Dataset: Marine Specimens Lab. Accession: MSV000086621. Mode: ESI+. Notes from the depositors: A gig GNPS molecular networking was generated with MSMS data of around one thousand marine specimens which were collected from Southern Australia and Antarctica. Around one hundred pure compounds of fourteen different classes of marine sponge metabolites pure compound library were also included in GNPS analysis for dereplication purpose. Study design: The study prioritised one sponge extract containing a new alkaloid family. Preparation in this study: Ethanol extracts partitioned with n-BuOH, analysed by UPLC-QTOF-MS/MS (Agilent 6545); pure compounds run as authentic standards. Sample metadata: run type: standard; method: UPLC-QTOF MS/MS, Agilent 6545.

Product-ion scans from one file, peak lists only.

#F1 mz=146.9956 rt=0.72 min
{101.046, 1000}
{103.050, 632}
{103.063, 546}
{119.123, 336}
{134.126, 307}
{103.025, 264}
{135.040, 150}

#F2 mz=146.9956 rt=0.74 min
{104.035, 1000}
{133.147, 989}
{132.140, 846}
{103.058, 309}

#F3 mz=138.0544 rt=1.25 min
{123.932, 1000}
{106.954, 342}

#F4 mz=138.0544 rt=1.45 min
{110.059, 1000}
{105.018, 879}

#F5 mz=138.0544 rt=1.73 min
{106.032, 1000}

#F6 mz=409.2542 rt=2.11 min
{409.250, 1000}
{229.106, 748}
{154.063, 594}
{211.052, 488}
{141.008, 408}
{147.079, 408}
{263.123, 400}
{128.963, 349}
{163.108, 275}
{159.117, 273}
{213.132, 263}
{327.170, 243}
{208.083, 229}
{123.026, 224}
{157.025, 221}
{220.118, 188}
{209.102, 143}
{281.167, 114}
{137.138, 81}
{200.170, 34}

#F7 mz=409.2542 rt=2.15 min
{409.251, 1000}
{267.134, 809}
{247.083, 631}
{149.091, 561}
{150.049, 501}
{235.095, 483}
{191.065, 440}
{202.112, 422}
{121.060, 414}
{209.118, 395}
{209.079, 345}
{167.038, 311}
{229.075, 308}
{160.950, 295}
{109.063, 253}
{267.065, 251}
{313.197, 235}
{217.115, 233}
{255.142, 215}
{337.193, 204}
{160.036, 193}
{219.096, 187}

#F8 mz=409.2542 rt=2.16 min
{225.118, 1000}
{409.256, 840}
{227.105, 637}
{206.113, 613}
{241.100, 576}
{163.067, 560}
{282.089, 549}
{131.013, 448}
{115.022, 404}
{215.094, 367}
{107.060, 361}
{281.150, 354}
{124.989, 340}
{119.090, 291}
{235.116, 265}
{267.116, 245}
{261.131, 236}
{109.096, 234}
{281.168, 215}
{256.092, 193}
{296.195, 163}
{307.182, 125}

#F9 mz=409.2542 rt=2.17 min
{153.041, 1000}
{409.250, 529}
{169.036, 445}
{165.076, 442}
{153.076, 361}
{151.095, 349}
{169.080, 340}
{123.076, 309}
{229.046, 275}
{205.121, 224}
{151.058, 224}
{154.062, 188}
{209.097, 186}
{267.130, 185}
{179.013, 167}
{288.096, 160}
{174.015, 159}
{208.119, 146}
{249.100, 131}
{185.083, 129}
{291.174, 124}
{247.117, 80}

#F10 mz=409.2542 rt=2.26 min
{409.251, 1000}
{209.082, 153}
{114.992, 134}
{297.147, 111}
{125.005, 104}
{249.043, 102}
{111.079, 100}
{171.082, 85}
{131.063, 78}
{135.068, 73}
{152.125, 72}
{205.100, 63}
{182.043, 56}
{279.164, 51}
{265.122, 46}
{195.055, 46}
{165.040, 43}
{208.082, 42}
{230.088, 41}
{284.108, 35}
{121.095, 33}
{119.083, 26}

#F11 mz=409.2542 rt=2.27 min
{409.255, 1000}
{153.089, 247}
{236.031, 149}
{163.059, 148}
{279.137, 141}
{177.126, 130}
{169.065, 115}
{135.119, 112}
{338.207, 97}
{251.119, 94}
{213.092, 94}
{304.118, 84}
{227.118, 83}
{261.134, 75}
{217.040, 74}
{207.086, 73}
{336.213, 67}
{217.086, 63}
{311.148, 58}
{219.119, 56}
{252.109, 53}
{314.039, 53}

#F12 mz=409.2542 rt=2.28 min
{409.250, 1000}
{133.047, 344}
{197.068, 214}
{223.118, 198}
{210.118, 190}
{117.065, 175}
{266.137, 173}
{145.097, 157}
{107.083, 151}
{169.035, 151}
{122.094, 127}
{149.043, 125}
{225.096, 124}
{273.125, 124}
{391.244, 113}
{107.043, 106}
{205.082, 105}
{123.039, 95}
{135.048, 94}
{284.145, 92}
{109.105, 89}
{192.056, 89}

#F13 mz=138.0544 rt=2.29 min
{115.053, 1000}
{138.054, 465}
{102.044, 111}

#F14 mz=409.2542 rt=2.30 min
{135.042, 1000}
{193.114, 959}
{121.096, 851}
{297.141, 782}
{163.079, 709}
{175.102, 625}
{183.011, 580}
{209.112, 571}
{207.097, 541}
{331.212, 499}
{235.097, 478}
{281.146, 445}
{263.002, 442}
{157.015, 432}
{155.032, 410}
{240.097, 332}
{151.862, 325}
{187.865, 317}
{293.173, 308}
{225.106, 304}
{191.039, 302}
{295.119, 278}

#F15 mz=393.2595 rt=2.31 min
{134.983, 1000}
{112.971, 804}
{180.992, 732}
{132.996, 654}
{114.974, 607}
{155.014, 605}
{128.958, 572}
{221.038, 482}
{231.064, 414}
{156.020, 355}
{212.030, 337}
{350.073, 329}
{119.038, 314}
{193.092, 291}
{221.009, 286}
{245.063, 285}
{121.002, 264}
{167.006, 239}
{219.008, 227}
{237.045, 192}
{218.094, 182}
{211.779, 178}

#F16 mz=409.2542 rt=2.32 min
{193.023, 1000}
{154.999, 953}
{108.002, 907}
{165.067, 750}
{118.971, 638}
{168.992, 633}
{151.058, 579}
{207.083, 571}
{141.080, 474}
{300.124, 450}
{176.940, 426}
{138.987, 391}
{117.016, 358}
{121.960, 347}
{341.211, 345}
{241.062, 338}
{113.044, 319}
{268.072, 319}
{210.064, 271}
{102.954, 233}
{172.819, 231}
{209.068, 214}

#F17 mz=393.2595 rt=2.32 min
{219.126, 1000}
{232.134, 924}
{122.051, 852}
{262.133, 818}
{203.017, 779}
{144.097, 759}
{231.108, 745}
{161.093, 718}
{149.039, 679}
{185.067, 657}
{289.127, 639}
{129.010, 593}
{163.061, 584}
{149.091, 520}
{107.047, 429}
{119.033, 416}
{209.097, 404}
{151.055, 297}
{265.084, 178}
{187.036, 124}
{205.087, 35}

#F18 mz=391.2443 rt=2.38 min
{151.007, 1000}
{135.014, 646}
{212.004, 512}
{133.003, 456}
{179.981, 439}
{223.024, 424}
{171.044, 420}
{257.052, 392}
{130.981, 375}
{246.096, 344}
{305.114, 332}
{306.093, 320}
{140.998, 312}
{210.015, 244}
{259.067, 234}
{208.034, 220}
{195.974, 214}
{173.046, 209}
{168.992, 203}
{153.002, 198}
{177.019, 196}
{221.004, 176}

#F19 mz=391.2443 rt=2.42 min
{133.047, 1000}
{207.087, 646}
{114.007, 589}
{191.995, 532}
{151.058, 511}
{210.074, 481}
{154.074, 472}
{135.057, 333}
{140.037, 330}
{265.175, 326}
{119.031, 303}
{346.209, 211}
{235.113, 200}
{208.090, 172}
{139.031, 152}
{107.085, 146}
{137.105, 140}
{266.093, 125}
{299.102, 114}
{113.022, 85}
{325.084, 73}

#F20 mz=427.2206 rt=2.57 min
{131.033, 1000}
{123.028, 828}
{164.065, 365}
{261.119, 284}
{391.200, 276}
{175.018, 276}
{151.024, 257}
{139.017, 256}
{151.010, 243}
{163.057, 228}
{135.065, 223}
{239.036, 221}
{156.981, 210}
{180.049, 209}
{195.058, 201}
{166.042, 180}
{162.995, 159}
{243.010, 157}
{125.008, 156}
{105.021, 146}
{320.095, 145}
{177.972, 144}

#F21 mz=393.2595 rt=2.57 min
{193.061, 1000}
{214.022, 922}
{138.968, 812}
{137.995, 760}
{359.178, 595}
{116.970, 595}
{207.034, 564}
{126.981, 562}
{136.986, 517}
{177.054, 499}
{164.992, 452}
{156.003, 438}
{152.960, 420}
{121.003, 406}
{257.084, 380}
{163.003, 370}
{250.080, 367}
{290.042, 325}
{176.049, 232}
{150.969, 213}
{161.023, 194}
{166.894, 184}

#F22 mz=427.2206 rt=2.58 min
{107.001, 1000}
{117.018, 405}
{373.184, 382}
{207.023, 313}
{109.015, 297}
{173.035, 280}
{109.047, 267}
{182.992, 264}
{107.038, 256}
{137.005, 242}
{110.998, 237}
{135.062, 231}
{264.056, 230}
{387.130, 226}
{321.162, 209}
{245.029, 188}
{265.074, 179}
{165.072, 168}
{392.189, 162}
{184.949, 154}
{147.010, 153}
{149.029, 146}

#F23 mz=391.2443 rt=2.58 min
{130.982, 1000}
{136.939, 775}
{155.004, 763}
{151.004, 734}
{143.030, 615}
{251.030, 551}
{132.995, 527}
{147.000, 455}
{191.068, 445}
{255.020, 434}
{132.958, 421}
{136.990, 359}
{172.023, 304}
{263.002, 300}
{286.094, 300}
{131.031, 280}
{263.105, 275}
{191.998, 273}
{265.110, 271}
{134.000, 270}
{207.028, 250}
{248.067, 247}

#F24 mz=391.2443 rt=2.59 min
{161.028, 1000}
{249.075, 1000}
{135.009, 697}
{137.992, 449}
{197.040, 432}
{121.000, 393}
{106.987, 356}
{166.980, 332}
{106.999, 298}
{140.969, 255}
{202.993, 248}
{277.946, 237}
{197.060, 234}
{134.000, 203}
{183.046, 61}
{133.012, 41}
{249.119, 31}

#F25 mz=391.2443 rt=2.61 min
{118.033, 1000}
{207.073, 822}
{231.026, 715}
{122.986, 700}
{104.971, 518}
{128.962, 481}
{125.009, 451}
{263.068, 378}
{132.999, 260}
{224.057, 249}
{187.972, 44}

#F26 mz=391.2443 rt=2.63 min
{207.076, 1000}
{164.992, 945}
{147.048, 527}
{237.054, 508}
{107.034, 442}
{138.000, 366}
{215.067, 326}
{209.078, 267}
{225.967, 225}
{177.051, 219}
{123.997, 216}
{264.070, 215}
{187.017, 154}
{361.941, 139}
{151.062, 112}
{225.074, 102}
{198.081, 102}
{152.072, 56}
{124.998, 33}

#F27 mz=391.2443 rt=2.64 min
{109.055, 1000}
{189.060, 670}
{197.028, 635}
{140.979, 604}
{119.037, 583}
{327.101, 525}
{215.095, 518}
{224.076, 378}
{107.035, 270}
{102.043, 251}
{201.047, 249}
{207.069, 54}

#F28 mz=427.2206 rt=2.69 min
{391.239, 1000}
{107.048, 510}
{392.250, 481}
{142.000, 446}
{110.102, 402}
{207.081, 356}
{115.006, 343}
{151.056, 330}
{107.085, 327}
{131.033, 299}
{184.994, 268}
{165.125, 262}
{105.068, 249}
{164.016, 249}
{409.725, 240}
{139.068, 216}
{139.105, 210}
{126.097, 198}
{129.068, 196}
{168.040, 183}
{389.250, 173}
{167.106, 167}

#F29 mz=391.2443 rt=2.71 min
{376.203, 1000}
{103.002, 951}
{291.961, 735}
{265.053, 640}
{292.142, 529}
{152.054, 515}
{240.028, 507}
{275.117, 469}
{126.005, 393}
{185.058, 346}
{276.137, 340}
{118.982, 273}
{135.030, 242}
{143.029, 230}
{219.052, 222}
{189.998, 218}
{373.187, 212}
{191.043, 198}
{133.003, 152}
{283.095, 140}
{147.018, 48}

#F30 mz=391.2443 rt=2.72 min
{149.990, 1000}
{223.010, 971}
{264.059, 609}
{274.144, 503}
{138.969, 435}
{131.956, 393}
{188.004, 368}
{165.063, 321}
{376.197, 298}
{106.997, 203}
{231.047, 159}
{358.179, 146}
{125.999, 138}
{108.963, 108}
{374.329, 43}

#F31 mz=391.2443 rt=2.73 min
{265.081, 1000}
{106.999, 692}
{299.082, 459}
{205.047, 347}
{181.987, 318}
{179.037, 316}
{376.214, 287}
{302.129, 240}
{377.180, 202}
{247.105, 199}
{189.951, 189}
{294.135, 188}
{209.058, 168}
{197.027, 160}
{373.194, 157}
{309.105, 111}
{190.137, 89}
{292.150, 77}
{293.132, 76}
{127.155, 40}

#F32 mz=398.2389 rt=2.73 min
{112.991, 1000}
{117.017, 844}
{145.010, 481}
{151.063, 458}
{138.976, 455}
{272.065, 406}
{162.950, 400}
{136.013, 326}
{252.861, 294}
{194.870, 238}
{136.973, 199}
{202.134, 184}
{261.059, 179}
{183.997, 103}
{113.043, 28}

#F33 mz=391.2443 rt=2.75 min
{142.025, 1000}
{132.994, 766}
{187.932, 652}
{108.003, 644}
{125.004, 507}
{225.052, 316}
{207.075, 299}
{262.105, 295}
{134.998, 198}
{128.097, 32}

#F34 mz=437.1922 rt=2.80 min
{139.020, 1000}
{191.031, 930}
{107.083, 910}
{131.034, 896}
{139.983, 667}
{182.112, 656}
{376.276, 608}
{283.124, 538}
{419.195, 532}
{229.095, 484}
{304.122, 474}
{261.135, 437}
{119.088, 413}
{221.138, 372}
{349.170, 363}
{209.103, 298}
{133.052, 256}
{220.179, 241}
{250.135, 238}
{264.126, 224}
{139.043, 141}

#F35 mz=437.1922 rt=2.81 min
{437.186, 1000}
{191.104, 266}
{169.115, 217}
{159.063, 184}
{165.075, 172}
{109.022, 170}
{235.112, 149}
{355.199, 119}
{344.004, 115}
{419.274, 103}
{123.003, 100}
{221.113, 92}
{143.082, 90}
{190.113, 79}
{355.240, 78}
{229.132, 77}
{201.161, 75}
{207.088, 59}
{221.096, 46}
{141.128, 42}
{209.094, 36}
{250.139, 31}

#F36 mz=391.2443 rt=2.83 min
{243.065, 1000}
{110.994, 774}
{111.028, 700}
{349.144, 692}
{261.088, 584}
{187.019, 545}
{302.135, 333}
{133.001, 258}
{187.051, 235}

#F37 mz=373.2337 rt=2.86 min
{302.122, 1000}
{275.128, 802}
{159.059, 650}
{218.073, 646}
{126.003, 596}
{134.961, 513}
{349.071, 462}
{244.873, 430}
{135.009, 395}
{193.028, 327}
{107.988, 296}
{309.080, 216}
{147.013, 203}
{105.018, 170}
{126.987, 162}
{156.066, 131}
{300.064, 52}

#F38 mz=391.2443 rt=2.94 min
{209.117, 1000}
{153.057, 804}
{123.080, 719}
{130.063, 667}
{157.830, 592}
{160.038, 562}
{261.144, 464}
{248.105, 364}
{264.125, 312}
{151.086, 275}
{264.146, 44}
{153.081, 38}

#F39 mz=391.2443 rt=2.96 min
{193.043, 1000}
{213.079, 908}
{169.000, 850}
{126.003, 800}
{307.095, 751}
{124.066, 733}
{179.014, 696}
{131.033, 667}
{207.054, 568}
{247.081, 447}
{265.097, 406}
{149.124, 115}
{350.012, 87}

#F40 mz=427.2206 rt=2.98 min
{125.044, 1000}
{121.051, 902}
{151.058, 709}
{127.066, 621}
{109.055, 596}
{194.987, 512}
{391.204, 464}
{207.060, 453}
{141.075, 444}
{147.066, 431}
{127.027, 417}
{107.041, 333}
{109.018, 330}
{207.047, 324}
{125.009, 323}
{149.040, 322}
{209.058, 312}
{115.063, 280}
{145.054, 276}
{207.082, 275}
{151.011, 273}
{159.932, 271}

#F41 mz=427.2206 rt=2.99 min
{125.094, 1000}
{107.050, 996}
{107.084, 553}
{151.108, 408}
{385.888, 398}
{427.221, 385}
{155.088, 382}
{392.236, 332}
{207.102, 329}
{149.098, 323}
{109.101, 274}
{240.950, 273}
{123.044, 267}
{208.120, 242}
{189.124, 222}
{392.260, 221}
{226.060, 220}
{133.046, 193}
{391.241, 181}
{141.127, 163}
{222.099, 161}
{263.144, 159}

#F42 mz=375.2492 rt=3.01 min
{330.213, 1000}
{107.045, 909}
{302.181, 738}
{148.082, 694}
{107.031, 568}
{151.069, 534}
{187.140, 484}
{170.098, 396}
{109.100, 334}
{192.120, 317}
{193.047, 240}
{105.072, 96}
{209.116, 54}

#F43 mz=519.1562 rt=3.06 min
{391.243, 1000}
{107.050, 560}
{392.245, 452}
{111.080, 254}
{519.153, 244}
{121.104, 218}
{137.058, 212}
{109.060, 197}
{373.232, 186}
{275.114, 185}
{155.070, 184}
{179.140, 182}
{127.111, 181}
{189.128, 177}
{149.095, 172}
{191.135, 155}
{441.760, 148}
{133.062, 121}
{151.111, 110}
{307.142, 106}
{125.101, 106}
{131.085, 105}

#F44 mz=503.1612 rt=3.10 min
{135.079, 1000}
{107.047, 906}
{289.145, 798}
{375.246, 787}
{376.249, 760}
{107.086, 716}
{377.257, 665}
{209.101, 594}
{105.074, 492}
{123.075, 488}
{109.101, 472}
{223.094, 464}
{138.051, 414}
{146.103, 374}
{469.229, 360}
{191.075, 352}
{157.098, 331}
{245.150, 296}
{119.084, 265}
{321.174, 258}
{357.227, 246}
{249.151, 229}

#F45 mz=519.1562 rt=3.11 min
{391.194, 1000}
{165.076, 687}
{107.000, 457}
{392.205, 445}
{240.211, 331}
{141.077, 315}
{109.055, 300}
{234.096, 274}
{194.022, 272}
{225.960, 265}
{121.051, 233}
{151.058, 226}
{151.005, 211}
{123.068, 208}
{281.998, 200}
{155.030, 191}
{393.207, 179}
{209.045, 178}
{153.039, 153}
{280.919, 146}
{265.009, 143}
{349.177, 141}

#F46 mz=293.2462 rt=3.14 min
{222.139, 1000}
{115.050, 801}
{272.954, 728}
{159.110, 533}
{109.065, 529}
{107.082, 518}
{125.015, 483}
{231.118, 465}
{131.086, 457}
{141.128, 342}
{128.067, 297}
{227.143, 290}
{173.104, 284}
{105.032, 283}
{163.108, 190}
{166.029, 184}

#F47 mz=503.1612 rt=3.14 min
{131.084, 1000}
{118.069, 985}
{375.242, 897}
{284.106, 800}
{118.085, 766}
{213.157, 714}
{123.077, 708}
{121.061, 705}
{135.116, 670}
{109.100, 649}
{123.112, 590}
{145.094, 570}
{123.987, 550}
{173.127, 503}
{377.247, 467}
{153.123, 458}
{485.284, 435}
{399.247, 388}
{159.114, 385}
{376.250, 374}
{127.107, 319}
{249.139, 312}

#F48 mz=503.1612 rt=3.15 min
{375.195, 1000}
{107.034, 997}
{121.051, 680}
{125.044, 554}
{293.131, 455}
{109.981, 434}
{457.243, 423}
{161.075, 400}
{319.155, 365}
{221.092, 355}
{268.123, 355}
{154.044, 334}
{173.079, 317}
{129.018, 308}
{376.204, 304}
{133.019, 288}
{109.045, 279}
{257.076, 265}
{279.997, 224}
{151.012, 221}
{194.057, 211}
{131.033, 207}

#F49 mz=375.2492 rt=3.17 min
{292.197, 1000}
{314.969, 546}
{107.046, 535}
{146.019, 503}
{254.057, 449}
{125.073, 385}
{151.038, 353}
{349.129, 350}
{191.139, 270}
{292.154, 189}
{169.106, 48}
{275.163, 48}

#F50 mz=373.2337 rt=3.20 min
{207.082, 1000}
{234.997, 974}
{117.016, 872}
{252.099, 861}
{132.994, 850}
{111.001, 844}
{219.058, 744}
{215.023, 722}
{180.988, 715}
{209.067, 708}
{207.027, 699}
{125.018, 667}
{110.969, 660}
{302.129, 469}
{105.970, 452}
{358.182, 445}
{293.148, 399}
{133.051, 303}
{137.009, 254}
{102.047, 191}
{141.004, 187}
{133.996, 166}

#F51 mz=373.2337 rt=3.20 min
{357.209, 1000}
{358.220, 778}
{133.047, 751}
{137.043, 589}
{237.128, 538}
{101.017, 504}
{105.017, 491}
{161.082, 479}
{109.010, 404}
{209.125, 375}
{293.189, 366}
{243.069, 312}
{133.107, 273}
{191.095, 267}
{152.059, 262}
{329.184, 240}
{303.170, 208}
{219.105, 140}
{288.161, 137}
{313.085, 135}
{275.176, 129}
{353.999, 51}

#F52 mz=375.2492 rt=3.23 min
{185.032, 1000}
{209.074, 709}
{288.053, 483}
{125.017, 464}
{292.153, 371}
{131.032, 343}
{302.134, 326}
{161.029, 309}
{150.992, 251}
{163.039, 234}
{251.050, 214}
{149.067, 152}
{218.070, 115}
{197.008, 73}
{207.079, 64}
{168.907, 57}

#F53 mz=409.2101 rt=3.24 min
{131.034, 1000}
{106.971, 924}
{117.017, 889}
{399.229, 855}
{122.936, 760}
{128.913, 552}
{181.062, 550}
{206.070, 469}
{138.972, 456}
{222.958, 450}
{208.974, 419}
{155.938, 401}
{125.004, 400}
{138.947, 382}
{179.969, 381}
{209.043, 373}
{108.002, 308}
{221.081, 296}
{128.011, 288}
{114.895, 275}
{152.946, 256}
{252.997, 245}

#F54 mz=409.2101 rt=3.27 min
{156.998, 1000}
{355.224, 520}
{207.092, 420}
{373.230, 386}
{112.081, 385}
{147.045, 357}
{323.130, 325}
{165.134, 303}
{120.973, 256}
{109.098, 255}
{314.058, 243}
{207.137, 225}
{181.033, 216}
{208.088, 212}
{336.175, 165}

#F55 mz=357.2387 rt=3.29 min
{109.064, 1000}
{165.029, 881}
{170.967, 877}
{145.098, 698}
{129.074, 501}
{255.097, 462}
{120.080, 436}
{129.085, 203}
{123.044, 140}
{127.077, 50}

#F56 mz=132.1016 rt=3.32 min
{115.001, 1000}
{102.906, 735}

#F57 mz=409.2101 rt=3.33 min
{125.040, 1000}
{106.998, 744}
{106.988, 703}
{191.919, 664}
{373.201, 646}
{187.094, 599}
{125.007, 563}
{143.033, 531}
{178.994, 501}
{222.958, 499}
{119.034, 487}
{197.049, 427}
{163.028, 330}
{163.052, 317}
{225.065, 264}
{114.939, 237}
{164.061, 217}
{199.090, 211}
{118.996, 204}
{252.075, 201}
{161.023, 198}
{132.995, 151}

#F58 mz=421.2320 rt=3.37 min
{146.929, 1000}
{221.000, 590}
{141.034, 167}
{109.014, 98}
{221.999, 81}
{321.080, 67}
{223.003, 48}
{221.209, 32}

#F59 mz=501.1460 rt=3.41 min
{106.999, 1000}
{373.187, 722}
{374.178, 392}
{131.035, 338}
{110.994, 326}
{129.979, 298}
{147.029, 279}
{109.021, 276}
{119.038, 267}
{136.030, 265}
{265.087, 249}
{197.080, 229}
{207.053, 215}
{165.072, 211}
{355.173, 194}
{125.007, 188}
{139.055, 172}
{249.075, 148}
{123.060, 137}
{163.056, 130}
{175.101, 126}
{254.105, 119}

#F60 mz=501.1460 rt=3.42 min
{373.181, 1000}
{374.185, 626}
{110.992, 472}
{191.954, 346}
{146.047, 324}
{375.180, 285}
{107.000, 234}
{121.011, 229}
{358.178, 212}
{373.120, 182}
{163.039, 182}
{357.184, 173}
{165.073, 123}
{291.109, 94}
{103.008, 90}
{375.207, 79}
{208.084, 77}
{166.076, 68}
{177.037, 67}
{205.063, 34}

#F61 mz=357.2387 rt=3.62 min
{215.103, 1000}
{107.085, 696}
{170.140, 626}
{215.182, 25}

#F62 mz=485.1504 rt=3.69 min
{248.197, 1000}
{395.205, 984}
{207.118, 892}
{133.100, 833}
{219.087, 756}
{357.243, 735}
{358.241, 234}
{209.108, 77}

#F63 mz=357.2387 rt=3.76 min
{214.114, 1000}
{147.077, 656}
{123.026, 517}
{227.012, 396}
{124.095, 55}

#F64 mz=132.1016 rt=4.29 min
{100.938, 1000}
